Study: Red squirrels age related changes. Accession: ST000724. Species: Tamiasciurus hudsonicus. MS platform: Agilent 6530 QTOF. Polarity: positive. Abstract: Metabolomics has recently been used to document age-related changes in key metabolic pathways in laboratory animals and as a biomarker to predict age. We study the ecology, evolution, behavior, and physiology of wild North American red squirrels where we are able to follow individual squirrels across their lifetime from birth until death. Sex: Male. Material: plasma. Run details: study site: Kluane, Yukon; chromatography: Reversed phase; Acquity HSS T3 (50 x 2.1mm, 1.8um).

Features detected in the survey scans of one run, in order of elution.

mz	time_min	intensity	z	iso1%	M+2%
134.059	2.96	5.3e3	-	-	-
174.053	2.97	5.0e3	-	-	-
207.088	2.98	1.4e4	1	16	-
141.053	2.98	5.2e3	-	-	-
204.082	2.98	4.5e3	-	-	-
222.091	3.00	4.5e3	-	-	-
221.092	3.00	8.1e3	-	-	-
185.077	3.00	5.0e3	-	-	-
158.003	3.02	4.5e3	-	-	-
203.143	3.02	4.2e3	-	-	-
160.096	3.02	3.6e3	-	-	-
182.079	3.03	6.8e3	-	-	-
158.081	3.05	2.1e4	1	12	-
140.070	3.05	5.3e3	-	-	-
337.138	3.05	3.5e3	1	21	-
182.985	3.05	4.6e3	-	-	-
307.667	3.07	6.1e3	2	34	-
144.101	3.08	3.8e3	-	-	-
375.239	3.09	3.6e3	1	22	-
245.112	3.10	3.1e3	-	-	-
171.063	3.18	5.2e3	-	-	-
114.091	3.20	3.2e3	-	-	-
200.072	3.22	1.8e4	1	12	-
238.111	3.22	1.1e4	1	12	-
178.091	3.22	9.8e3	-	-	-
294.109	3.22	6.2e3	1	20	40
260.094	3.23	1.1e4	1	16	-
97.969	3.25	3.2e3	-	-	-
144.102	3.31	1.7e4	-	-	-
167.083	3.31	3.1e3	-	-	-
118.086	3.32	5.1e3	-	-	-
141.958	3.35	1.9e4	-	-	-
461.211	3.39	1.2e4	1	22	-
129.536	3.39	4.7e3	-	-	-
150.053	3.39	3.8e3	-	-	-
216.067	3.40	1.3e4	1	11	-
194.089	3.41	6.6e3	-	-	-
172.977	3.44	8.4e3	1	12	-
332.170	3.47	3.4e3	1	27	-
382.179	3.48	9.0e3	1	22	-
279.134	3.48	3.7e3	-	-	-
261.102	3.52	4.7e3	-	-	-
157.083	3.54	1.4e4	-	-	-
203.028	3.55	5.7e3	-	-	-
146.117	3.55	5.6e3	-	-	-
61.008	3.57	6.9e3	-	-	-
141.053	3.57	3.3e3	-	-	-
138.045	3.57	3.2e3	-	-	-
311.161	3.60	7.4e3	-	-	-
485.092	3.60	3.8e3	1	20	-
111.044	3.60	2.0e4	1	8	-
113.523	3.60	4.1e3	-	-	-
185.014	3.60	3.7e3	-	-	-
303.078	3.60	3.2e3	-	-	-
331.072	3.60	3.0e3	-	-	-
101.060	3.61	1.0e4	1	8	-
203.025	3.61	5.4e3	-	-	-
242.011	3.61	3.2e3	-	-	-
237.123	3.62	7.3e3	-	-	-
255.133	3.62	6.3e3	-	-	-
277.117	3.62	3.1e3	-	-	-
667.198	3.63	4.7e3	1	35	52
217.105	3.66	1.5e4	-	-	-
147.062	3.66	1.0e4	-	-	-
195.122	3.66	4.4e3	-	-	-
399.213	3.66	4.1e3	1	24	42
433.169	3.66	3.5e3	-	-	-
132.085	3.67	9.8e3	-	-	-
230.085	3.67	3.5e3	-	-	-
146.061	3.68	1.5e4	-	-	-
143.071	3.68	6.3e3	-	-	-
133.080	3.68	5.2e3	-	-	-
243.054	3.68	4.4e3	-	-	-
170.057	3.68	4.4e3	-	-	-
145.079	3.68	3.4e3	-	-	-
185.012	3.68	3.4e3	-	-	-
413.178	3.69	1.1e4	1	28	5
144.080	3.69	7.5e3	-	-	-
161.086	3.69	7.1e3	-	-	-
197.128	3.69	6.0e3	-	-	-
431.170	3.69	4.4e3	1	38	-
131.065	3.69	3.6e3	-	-	-
159.091	3.70	1.8e4	-	-	-
130.064	3.70	8.2e3	-	-	-
196.099	3.70	3.1e3	-	-	-
404.162	3.74	4.4e3	1	25	-
218.138	3.74	3.1e3	-	-	-
312.132	3.75	5.4e3	1	24	-
384.117	3.76	4.0e3	-	-	-
356.135	3.82	7.4e3	-	-	-
378.117	3.82	3.5e3	1	19	-
304.175	3.83	1.1e4	1	19	4
197.128	3.88	6.1e3	1	16	-
132.102	3.88	4.2e3	-	-	-
59.050	3.90	3.9e3	-	-	-
158.003	3.90	4.3e3	-	-	-
188.127	3.92	7.5e3	-	-	-
205.048	3.93	3.9e3	-	-	-
118.086	3.95	4.7e3	-	-	-
300.181	3.99	8.0e3	1	20	-
83.050	4.03	1.2e4	1	7	-
272.136	4.03	3.2e3	1	27	-
180.063	4.04	2.1e4	-	-	-
158.081	4.04	2.0e4	-	-	-
306.053	4.10	5.6e3	2	25	-
480.208	4.10	5.2e3	1	26	13
382.022	4.10	3.1e3	-	-	-
304.104	4.10	1.9e4	1	14	-
183.529	4.10	8.2e3	1	5	-
159.030	4.10	5.5e3	-	-	-
343.063	4.10	4.7e3	1	18	-
371.031	4.10	3.3e3	1	21	-
163.016	4.11	1.3e4	2	13	-
194.066	4.11	4.2e3	-	-	-
251.053	4.11	3.2e3	-	-	-
115.075	4.15	3.5e3	-	-	-
458.223	4.18	3.7e3	1	28	-
214.051	4.19	9.2e3	-	-	-
181.083	4.19	6.7e3	-	-	-
192.069	4.20	8.9e3	-	-	-
247.144	4.20	2.0e4	1	18	-
187.094	4.23	8.8e3	-	-	-
142.965	4.25	3.1e3	-	-	-
236.129	4.26	1.6e4	1	17	-
227.091	4.28	3.8e3	-	-	-
227.093	4.30	3.4e3	-	-	-
139.073	4.31	4.6e3	-	-	-
246.075	4.33	4.3e3	-	-	-
224.097	4.34	4.4e3	-	-	-
293.065	4.36	4.9e3	-	-	-
160.097	4.39	8.2e3	-	-	-
182.079	4.39	8.1e3	-	-	-
220.120	4.39	3.4e3	-	-	-
76.040	4.39	3.3e3	-	-	-
189.019	4.40	7.6e3	-	-	-
216.161	4.40	3.3e3	-	-	-
216.159	4.40	3.4e3	-	-	-
339.072	4.41	1.1e4	1	21	-
265.191	4.41	3.4e3	1	22	-
211.061	4.42	5.2e3	-	-	-
361.054	4.42	4.7e3	1	24	-
261.144	4.44	3.3e3	-	-	-
157.084	4.46	1.2e4	-	-	-
226.017	4.47	4.0e3	-	-	-
135.102	4.47	3.6e3	-	-	-
210.045	4.48	5.6e3	-	-	-
146.061	4.49	5.5e3	-	-	-
175.035	4.50	3.8e3	-	-	-
225.103	4.50	8.4e3	-	-	-
223.106	4.52	4.1e3	-	-	-
245.046	4.56	1.4e4	-	-	-
223.065	4.56	7.0e3	-	-	-
225.121	4.56	4.3e3	-	-	-
153.102	4.56	4.2e3	-	-	-
298.097	4.57	1.6e4	1	18	-
248.119	4.68	6.8e3	-	-	-
151.073	4.69	1.3e4	1	10	-
111.081	4.69	4.2e3	1	14	-
227.091	4.70	4.3e3	-	-	-
129.090	4.70	3.8e3	-	-	-
169.047	4.75	7.1e3	1	7	-
169.080	4.75	3.8e3	-	-	-
129.054	4.75	4.6e3	-	-	-
166.051	4.77	5.6e3	-	-	-
206.043	4.78	3.4e3	-	-	-
155.070	4.79	1.4e4	-	-	-
145.085	4.79	3.3e3	-	-	-
273.217	4.81	3.5e3	-	-	-
185.078	4.83	1.0e4	1	11	-
216.158	4.85	3.8e3	-	-	-
153.053	4.85	3.7e3	-	-	-
160.096	4.85	4.0e3	-	-	-
226.016	4.88	3.9e3	-	-	-
175.034	4.90	3.4e3	-	-	-
210.045	4.90	5.3e3	-	-	-
224.030	4.91	3.3e3	-	-	-
106.037	4.91	3.1e3	-	-	-
381.106	4.94	5.8e3	1	24	-
155.013	4.94	5.1e3	-	-	-
162.056	4.94	3.8e3	-	-	-
239.062	4.95	4.0e3	-	-	-
199.054	4.95	3.2e3	-	-	-
261.131	4.95	1.9e4	1	13	-
239.149	4.95	6.3e3	-	-	-
130.159	4.95	4.1e3	-	-	-
261.041	4.96	1.9e4	-	-	-
213.074	4.99	4.6e3	-	-	-
366.126	5.00	1.0e4	1	26	10
183.099	5.04	4.8e3	1	18	-
275.139	5.15	1.2e4	1	19	57
295.130	5.18	6.9e3	1	21	-
188.095	5.19	4.7e3	-	-	-
197.080	5.21	3.1e3	-	-	-
259.088	5.26	6.6e3	-	-	-
110.009	5.29	3.1e3	-	-	-
84.960	5.31	1.0e4	-	-	-
126.976	5.31	3.4e3	-	-	-
118.093	5.41	3.3e3	-	-	-
93.055	5.46	1.0e4	1	7	-
206.059	5.47	1.7e4	1	12	6
